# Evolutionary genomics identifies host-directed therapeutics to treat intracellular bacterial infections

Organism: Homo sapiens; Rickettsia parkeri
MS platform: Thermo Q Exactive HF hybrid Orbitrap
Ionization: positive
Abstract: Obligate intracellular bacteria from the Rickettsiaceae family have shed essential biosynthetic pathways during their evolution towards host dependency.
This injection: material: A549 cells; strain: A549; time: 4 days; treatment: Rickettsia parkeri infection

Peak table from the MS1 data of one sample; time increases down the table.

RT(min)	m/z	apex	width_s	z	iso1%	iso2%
10.88	794.7594	1.7e6	8	-	-	-
10.88	909.8498	1.2e6	4	-	-	-
10.88	924.8282	1.3e6	6	-	-	-
10.88	1050.9336	9.5e5	3	-	-	-
10.89	752.5649	1.0e6	5	-	-	-
10.89	599.5036	9.3e5	8	-	-	-
10.90	856.7804	6.6e6	6	-	-	-
10.90	301.7953	4.2e6	3	-	-	-
10.90	438.3793	1.1e6	20	-	-	-
10.90	625.5186	9.9e5	3	-	-	-
10.91	855.7409	7.5e6	7	-	-	-
10.91	909.8641	1.9e6	3	-	-	-
10.91	878.2753	2.6e6	3	-	-	-
10.91	224.1759	9.9e5	4	-	-	-
10.92	894.8506	3.8e6	5	1	45	-
10.92	866.8068	1.1e6	3	-	-	-
10.93	240.2203	7.8e5	3	-	-	-
10.93	551.5032	5.2e6	6	1	47	-
10.93	852.1976	1.1e6	3	-	-	-
10.93	236.9672	7.4e5	4	-	-	-
10.94	876.9032	7.1e6	7	1	63	-
10.94	907.8485	5.5e6	6	1	55	-
10.94	876.9315	2.8e6	5	-	-	-
10.94	881.8135	1.8e6	6	-	-	-
10.94	850.3389	1.7e6	2	-	-	-
10.94	242.1208	1.6e6	7	-	-	-
10.94	876.3856	1.3e6	3	-	-	-
10.95	893.8271	2.8e6	6	-	-	-
10.95	820.7760	2.3e6	12	1	71	-
10.95	877.3337	2.1e6	4	-	-	-
10.95	937.8906	2.0e6	8	-	-	-
10.95	877.2472	1.5e6	4	-	-	-
10.96	349.2052	9.5e5	19	-	-	-
10.96	301.7941	6.9e6	5	-	-	-
10.96	604.5378	4.9e6	8	-	-	-
10.96	897.7326	2.7e6	10	1	63	-
10.96	851.6940	1.9e6	3	-	-	-
10.97	880.8149	9.3e6	7	-	-	-
10.97	944.8482	8.4e6	7	1	41	-
10.97	225.7000	6.8e6	9	-	-	-
10.97	225.9508	4.3e6	9	-	-	-
10.97	903.3328	2.3e6	5	-	-	-
10.97	579.5275	2.1e6	6	-	-	-
10.97	902.3260	1.9e6	4	-	-	-
10.97	847.7959	1.5e6	8	-	-	-
10.97	228.1052	1.5e6	9	-	-	-
10.97	606.5536	1.2e6	5	-	-	-
10.98	883.7592	3.8e6	5	-	-	-
10.98	856.7419	3.7e6	9	-	-	-
10.98	236.7163	1.0e6	7	-	-	-
10.98	225.7071	5.3e6	8	2	25	-
10.98	300.1445	2.0e6	8	-	-	-
10.98	459.3543	1.9e6	15	-	-	-
10.98	875.3116	1.7e6	5	-	-	-
10.98	879.2817	1.2e6	3	-	-	-
10.99	225.9580	3.6e6	8	-	-	-
10.99	548.5041	2.8e6	9	-	-	-
10.99	1333.3208	1.9e6	5	1	86	-
10.99	948.8390	1.2e6	10	-	-	-
11.00	1326.2758	4.9e6	5	1	114	55
11.00	668.6347	3.1e6	4	1	48	-
11.00	605.5485	2.4e6	9	-	-	-
11.00	675.6777	1.2e6	4	-	-	-
11.00	1036.9271	1.0e6	6	-	-	-
11.01	1300.2631	1.5e6	4	1	102	-
11.01	1319.2349	6.0e6	4	1	91	56
11.01	1293.2186	2.8e6	4	1	109	53
11.01	903.3050	2.2e6	3	-	-	-
11.01	226.2019	1.6e6	9	-	-	-
11.01	232.4618	1.1e6	9	-	-	-
11.01	1008.8737	1.1e6	3	-	-	-
11.02	354.2850	3.5e6	293	-	-	-
11.02	980.9010	2.9e6	3	1	48	-
11.02	923.7477	2.3e6	7	1	66	-
11.02	304.1755	1.6e6	11	-	-	-
11.02	1345.2474	8.6e5	3	1	122	-
11.03	960.8395	5.3e6	6	1	74	-
11.03	301.7965	4.2e6	2	-	-	-
11.03	896.8100	3.7e6	9	1	48	-
11.03	575.5035	2.5e6	16	1	59	-
11.03	968.9017	1.9e6	3	-	-	-
11.03	664.4576	1.5e6	8	-	-	-
11.03	846.7927	2.3e6	9	-	-	-
11.03	694.6498	1.2e6	4	-	-	-
11.03	889.7613	1.2e6	4	-	-	-
11.04	966.8476	5.9e6	9	1	67	-
11.04	838.7844	3.4e6	6	-	-	-
11.04	232.2111	1.5e6	11	-	-	-
11.04	902.9533	1.3e6	3	-	-	-
11.04	1062.9400	9.2e5	6	-	-	-
11.04	950.8996	8.6e5	8	-	-	-
11.05	933.7882	1.0e7	9	1	49	-
11.05	922.8239	3.9e6	7	1	61	-
11.05	1013.8732	8.4e5	8	-	-	-
11.05	393.2314	8.0e5	9	-	-	-
11.05	870.7937	7.6e5	7	-	-	-
11.06	839.7898	2.1e6	6	1	33	-
11.07	949.8446	7.5e5	8	-	-	-
11.08	523.4727	9.3e5	5	-	-	-
11.08	992.8617	2.6e6	9	1	80	-
11.08	872.8067	2.5e6	11	1	70	-
11.08	1006.9177	7.7e5	3	-	-	-
11.08	975.7755	7.6e5	10	-	-	-
11.09	782.7598	1.0e7	6	1	61	18
11.09	1030.8790	6.8e6	11	1	68	-
11.09	791.7492	3.1e6	9	1	57	23
11.09	232.2039	2.4e6	10	-	-	-
11.09	232.4547	1.5e6	10	-	-	-
11.09	949.7615	1.3e6	7	1	76	-
11.09	1018.8802	1.2e6	8	-	-	-
11.09	929.9449	9.6e5	5	-	-	-
11.09	1088.9555	7.5e5	4	-	-	-
11.10	1013.9296	8.8e6	9	-	-	-
11.10	957.8591	8.7e6	10	-	-	-
11.10	509.4929	3.4e6	5	1	35	-
11.10	986.8544	2.7e6	12	1	69	-
11.10	1056.8948	2.6e6	11	1	84	-
11.10	866.8532	1.7e6	5	1	56	-
11.10	852.8380	1.5e6	6	1	56	-
11.10	238.7076	1.2e6	10	-	-	-
11.10	869.7571	1.1e6	8	-	-	-
11.11	561.5244	8.0e6	7	1	40	-
11.11	1024.9266	7.4e6	9	1	68	-
11.11	880.8609	1.7e6	7	-	-	-
11.11	1011.9135	1.3e6	11	-	-	-
11.11	787.7141	1.0e6	3	-	-	-
11.11	996.8859	9.6e5	10	1	64	-
11.11	238.7151	8.2e5	10	-	-	-
11.11	813.7309	4.1e6	8	1	55	16
11.12	549.4878	3.0e6	16	1	40	-
11.12	1012.8703	1.0e6	9	-	-	-
11.12	994.8677	1.0e6	6	-	-	-
11.12	1019.8816	1.0e6	8	1	48	-
11.12	238.9587	9.5e5	8	-	-	-
11.12	324.2017	7.5e5	9	-	-	-
11.13	1038.9422	6.4e6	11	1	77	-
11.13	959.8040	4.9e6	10	1	60	-
11.13	895.7732	2.5e6	9	-	-	-
11.13	1082.9102	1.1e6	8	-	-	-
11.13	601.5192	8.4e5	8	-	-	-
11.13	591.5352	7.8e5	7	-	-	-
11.14	537.5236	7.8e6	7	1	39	-
11.14	892.8700	7.8e6	8	1	59	20
11.14	878.8541	7.1e6	8	1	62	-
11.14	839.7468	7.0e6	9	-	-	-
11.14	817.7643	4.3e6	7	1	55	-
11.14	589.5558	3.6e6	9	1	50	-
11.14	898.8225	2.3e6	17	1	87	-
11.14	844.7838	1.3e6	6	-	-	-
11.14	944.9017	5.4e6	9	1	71	-
11.14	930.8857	4.7e6	7	-	-	-
11.14	587.5401	1.3e6	10	-	-	-
11.14	932.8962	1.2e6	8	-	-	-
11.14	901.8364	8.3e5	9	-	-	-
11.16	931.8897	3.3e6	7	-	-	-
11.16	746.6813	8.6e5	6	-	-	-
11.17	1050.9428	3.5e6	8	-	-	-
11.17	565.5462	1.0e6	8	-	-	-
11.17	1083.9136	9.5e5	9	-	-	-
11.18	921.7883	2.2e6	9	1	62	-
11.18	843.7806	1.9e6	7	-	-	-
11.19	840.7499	4.2e6	9	1	34	-
11.19	925.8415	1.5e6	13	-	-	-
11.19	896.7726	1.5e6	5	-	-	-
11.19	1066.9648	1.2e6	9	-	-	-
11.19	865.7616	4.0e6	10	1	62	20
11.19	1064.9579	3.8e6	9	-	-	-
11.19	985.8194	3.6e6	7	-	-	-
11.19	1037.9306	8.3e5	11	-	-	-
11.20	1051.9458	2.4e6	9	-	-	-
11.20	946.9120	8.8e5	5	-	-	-
11.21	961.8062	9.6e5	5	-	-	-
11.21	1065.9614	2.5e6	9	-	-	-
11.21	986.8191	2.3e6	7	1	33	-
11.22	772.6968	2.0e6	4	1	45	-
11.23	1090.9736	1.8e6	7	1	86	34
11.23	908.7725	1.0e6	3	-	-	-
11.24	924.8390	2.0e6	20	-	-	-
11.24	1011.8356	1.6e6	7	1	59	24
11.24	892.7809	1.5e6	7	1	60	-
11.24	1076.9569	1.3e6	10	1	87	-
11.24	951.8552	1.1e6	10	1	82	-
11.24	947.8049	8.8e5	7	1	72	-
11.24	994.9220	3.0e6	5	1	77	-
11.24	989.8734	1.4e6	14	-	-	-
11.24	957.9071	8.9e5	5	-	-	-
11.25	915.7776	4.0e6	5	1	72	-
11.25	941.7933	3.8e6	5	1	65	26
11.25	1020.9349	3.0e6	5	1	68	32
11.25	966.8848	9.7e5	5	1	65	-
11.25	796.7757	9.1e5	7	-	-	-
11.26	962.8530	5.8e6	15	1	79	-
11.26	891.7771	2.3e6	7	-	-	-
11.26	565.5549	1.4e6	4	1	58	-
11.26	591.5708	1.3e6	6	-	-	-
11.27	970.9193	2.2e6	9	1	71	-
11.28	983.9214	9.0e5	5	-	-	-
11.29	822.7912	4.8e6	7	1	57	17
11.29	996.9344	1.9e6	13	1	69	-
11.29	968.8626	8.0e6	9	1	73	-
11.29	848.8076	6.2e6	9	1	64	20
11.29	904.9173	3.1e6	6	-	-	-
11.29	926.7659	1.2e6	8	1	64	-
11.30	934.8718	6.0e6	7	-	-	-
11.30	905.9413	1.9e6	4	-	-	-
11.30	930.9366	1.5e6	7	-	-	-
11.30	936.8889	1.3e6	5	-	-	-
11.30	982.9146	1.1e6	3	-	-	-
11.30	899.7464	1.1e6	7	-	-	-
11.30	327.0081	1.0e6	11	-	-	-
11.30	903.2665	8.2e5	6	-	-	-
11.31	301.7960	3.4e6	9	-	-	-
11.31	906.3810	1.6e6	5	1	64	-
11.31	880.2988	1.2e6	3	-	-	-
11.31	226.7058	1.1e6	7	-	-	-
11.31	904.3136	8.8e5	4	-	-	-
11.32	852.8015	9.2e6	5	1	63	20
11.32	605.5503	5.8e6	6	-	-	-
11.32	577.5191	4.1e6	14	-	-	-
11.32	995.8798	2.7e6	8	-	-	-
11.32	631.5659	2.2e6	7	1	62	-
11.32	232.9661	1.3e6	9	-	-	-
11.32	930.7608	1.3e6	4	-	-	-
11.32	922.8777	1.1e6	5	1	67	-
11.32	895.8099	8.4e5	8	-	-	-
11.32	960.8941	8.6e6	8	1	65	-
11.32	883.7727	7.7e6	7	-	-	-
11.32	226.2113	3.9e6	6	2	23	-
11.32	226.4620	2.3e6	6	-	-	-
11.32	232.7153	2.3e6	9	2	31	-
11.32	579.5352	1.5e6	7	1	58	-
11.32	921.8632	1.4e6	6	-	-	-
11.32	604.5385	1.4e6	8	-	-	-
11.32	613.5567	1.2e6	7	-	-	-
11.33	946.8721	4.5e6	8	1	55	-
11.33	935.8814	3.4e6	6	-	-	-
11.33	930.3334	7.9e5	7	-	-	-
11.34	226.2041	5.8e6	7	-	-	-
11.34	226.4549	3.6e6	7	-	-	-
11.34	994.8773	3.6e6	9	-	-	-
11.34	232.7079	3.5e6	7	2	23	-
11.34	991.9362	2.4e6	7	-	-	-
11.35	301.7915	3.8e6	6	-	-	-
11.35	603.5346	2.7e6	9	-	-	-
11.35	606.5532	2.6e6	6	-	-	-
11.35	232.9587	2.1e6	8	-	-	-
11.35	988.8707	1.8e6	14	-	-	-
11.35	905.3212	1.3e6	5	1	56	-
11.36	935.8044	1.0e7	10	1	54	12
11.36	884.7710	2.9e6	6	1	30	26
11.36	925.7622	2.2e6	8	-	-	-
11.36	578.5226	1.8e6	7	-	-	-
11.36	224.1759	8.8e5	24	-	-	-
11.37	910.7862	5.9e6	6	1	33	-
11.37	951.7774	1.7e6	5	-	-	-
11.37	537.5361	1.0e6	8	-	-	-
11.38	1042.9649	2.1e6	9	1	30	-
11.38	1026.9426	6.4e6	10	1	72	-
11.38	239.2117	1.1e6	10	-	-	-
11.38	918.7963	8.1e5	14	-	-	-
11.39	1021.8980	1.0e6	8	-	-	-
11.39	809.7798	1.0e6	5	-	-	-
11.40	1040.9580	7.4e6	10	1	74	-
11.40	1084.9254	1.2e6	11	1	102	-
11.40	952.7810	8.7e5	10	-	-	-
11.40	239.4627	7.8e5	11	-	-	-
11.41	961.8196	5.3e6	7	1	52	20
11.41	565.5675	1.0e6	9	-	-	-
11.41	1022.9509	9.7e5	5	1	78	-
11.41	1014.8867	9.3e5	13	1	92	-
11.41	977.7924	8.9e5	4	-	-	-
11.41	944.8147	8.4e5	7	-	-	-
11.41	866.8174	1.2e6	5	1	64	-
11.41	850.7432	7.5e5	5	-	-	-
11.42	900.8389	4.4e6	7	1	62	19
11.42	1058.9108	3.7e6	14	1	76	-
11.42	874.8242	3.7e6	12	1	63	-
11.42	1020.8934	1.5e6	11	-	-	-
11.42	950.8549	1.1e6	11	-	-	-
11.44	1066.9739	3.4e6	12	-	-	-
11.44	369.3517	1.5e6	7	1	36	-
11.45	893.8362	5.3e6	10	-	-	-
11.45	987.8355	2.7e6	11	-	-	-
11.46	841.7622	1.0e7	8	1	61	-
11.46	551.5035	2.3e6	6	1	43	-
11.46	301.7880	2.0e6	3	-	-	-
11.46	869.7843	2.0e6	9	1	26	-
11.46	589.5557	8.8e6	7	-	-	-
11.46	894.8843	5.0e6	5	-	-	-
11.46	846.7988	2.9e6	6	-	-	-
11.46	813.8003	1.2e6	6	-	-	-
11.46	857.7361	9.9e5	7	-	-	-
11.47	819.7805	6.2e6	6	1	61	16
11.47	1052.9585	3.0e6	12	1	69	-
11.47	1067.9773	2.5e6	13	-	-	-
11.47	892.8685	2.0e6	6	1	80	-
11.47	926.8540	1.8e6	12	1	70	-
11.47	988.8350	1.8e6	11	-	-	-
11.47	1116.9901	7.4e5	6	1	67	-
11.48	964.8702	5.4e6	16	-	-	-
11.48	880.8692	4.8e6	6	1	61	20
11.48	985.8905	4.1e6	10	-	-	-
11.49	867.7779	9.2e6	10	1	66	-
11.49	892.8306	8.7e6	10	-	-	-
11.49	845.7963	4.6e6	6	-	-	-
11.49	590.5590	4.3e6	6	-	-	-
11.49	895.8879	3.3e6	6	1	32	-
11.49	793.7649	2.5e6	5	1	52	-
11.49	843.7691	2.0e6	7	1	19	-
11.49	936.8427	1.6e6	9	-	-	-
11.49	1079.9772	1.4e6	11	-	-	-
11.49	878.8541	1.2e6	4	1	66	-
11.49	871.8118	9.1e5	10	1	80	-
11.49	847.8024	8.6e5	7	-	-	-
11.49	883.7524	8.1e5	8	1	77	-
11.49	815.7465	3.0e6	6	1	56	-
11.49	894.8396	1.9e6	10	1	22	-
11.49	962.8591	7.7e5	5	-	-	-
11.50	535.5089	1.2e6	8	-	-	-
11.51	949.9272	8.4e5	7	-	-	-
11.51	1011.9056	2.7e6	7	-	-	-
11.51	591.5709	2.6e6	9	1	49	12
11.51	1013.8507	1.9e6	11	1	81	-
11.52	565.5518	3.1e6	7	1	39	15
11.52	949.8198	1.2e6	6	1	63	-
11.52	923.8030	1.1e6	6	1	64	-
11.53	958.9174	2.4e6	9	1	73	-
11.53	1092.9891	1.9e6	10	1	87	-
11.53	1078.9739	1.7e6	11	-	-	-
11.54	1034.9094	9.4e6	15	1	71	-
11.54	970.8785	8.1e6	9	1	66	-
11.54	973.9384	2.2e6	12	1	29	-
11.55	774.7128	1.2e6	6	1	72	-
11.56	1119.0046	7.8e5	8	-	-	-
11.57	1104.9890	7.8e5	12	-	-	-
11.57	960.9276	7.6e5	7	-	-	-
11.57	1039.8664	8.0e5	7	1	65	45
11.58	893.7931	3.5e6	10	1	65	24
11.59	984.9341	1.7e6	3	1	71	-
11.60	943.8091	1.0e6	10	1	57	-
11.60	965.8738	3.9e6	16	-	-	-
11.60	919.8081	3.1e6	6	1	71	25
11.60	972.9334	2.9e6	12	-	-	-
11.60	999.9564	2.0e6	6	1	32	-
11.60	969.8239	9.8e5	5	1	58	32
11.60	945.8218	8.6e5	13	1	55	-
11.61	990.8848	2.0e6	12	1	80	-
11.62	824.8072	9.3e5	10	1	76	-
11.63	998.9511	2.7e6	6	-	-	-
11.63	997.8961	2.4e6	11	-	-	-
11.63	800.7278	8.4e5	5	1	59	-
11.63	1024.9678	9.3e5	6	1	72	-
11.65	996.8923	3.3e6	12	-	-	-
11.66	850.8231	4.1e6	10	1	66	20
11.66	940.8693	9.8e6	11	1	69	-
11.66	1004.9498	4.0e6	8	-	-	-
11.66	876.8391	4.0e6	8	1	75	-
11.66	1086.9419	1.9e6	8	1	91	-
11.66	1022.9072	1.8e6	8	-	-	-
11.66	910.8620	7.4e5	5	-	-	-
11.67	937.8198	9.0e6	8	1	58	-
11.67	233.4624	1.0e6	7	-	-	-
11.67	959.9976	8.3e5	7	-	-	-
11.68	988.9233	4.0e6	8	1	68	-
11.68	880.8326	2.0e6	6	1	59	24
11.68	233.2116	1.7e6	7	2	25	-
11.68	239.9661	1.3e6	7	-	-	-
11.68	605.5506	8.1e5	7	-	-	-
11.69	1068.9893	7.5e6	10	-	-	-
11.69	990.9404	6.9e6	6	1	70	23
11.69	976.9266	6.0e6	6	1	66	25
11.69	911.8039	3.6e6	6	1	61	16
11.69	902.8561	2.5e6	10	1	65	-
11.69	239.7153	1.8e6	7	2	26	-
11.69	1001.9280	1.6e6	8	-	-	-
11.69	239.7231	1.6e6	6	2	25	-
11.69	233.2191	1.4e6	6	2	24	-
11.69	953.7949	1.3e6	6	1	50	26
11.69	239.9739	1.2e6	6	-	-	-
11.69	1005.9543	1.0e6	7	-	-	-
11.69	233.4699	9.4e5	5	-	-	-
11.69	246.2192	8.5e5	9	2	38	-
11.69	1048.8125	7.8e5	9	-	-	-
11.69	246.2272	7.3e5	7	-	-	-
11.69	301.7970	1.6e6	5	-	-	-
11.69	1023.9104	1.5e6	8	-	-	-
11.69	633.5818	8.5e5	4	1	45	-
11.71	1054.9741	6.5e6	10	1	82	-
11.72	1069.9932	5.6e6	10	1	42	-
11.72	979.8094	1.3e6	8	1	75	33
11.72	565.5679	1.1e6	11	1	39	-
11.72	826.7442	7.4e5	8	1	82	-
11.72	301.7867	1.2e6	7	-	-	-
11.73	989.8509	6.0e6	9	-	-	-
11.73	966.8852	4.3e6	16	-	-	-
11.74	1005.8236	7.6e5	8	-	-	-
11.75	990.8506	3.2e6	9	1	43	-
11.77	1095.0049	2.4e6	13	1	83	-
11.78	1015.8665	2.0e6	11	1	64	24
11.78	928.8716	1.8e6	9	1	60	-
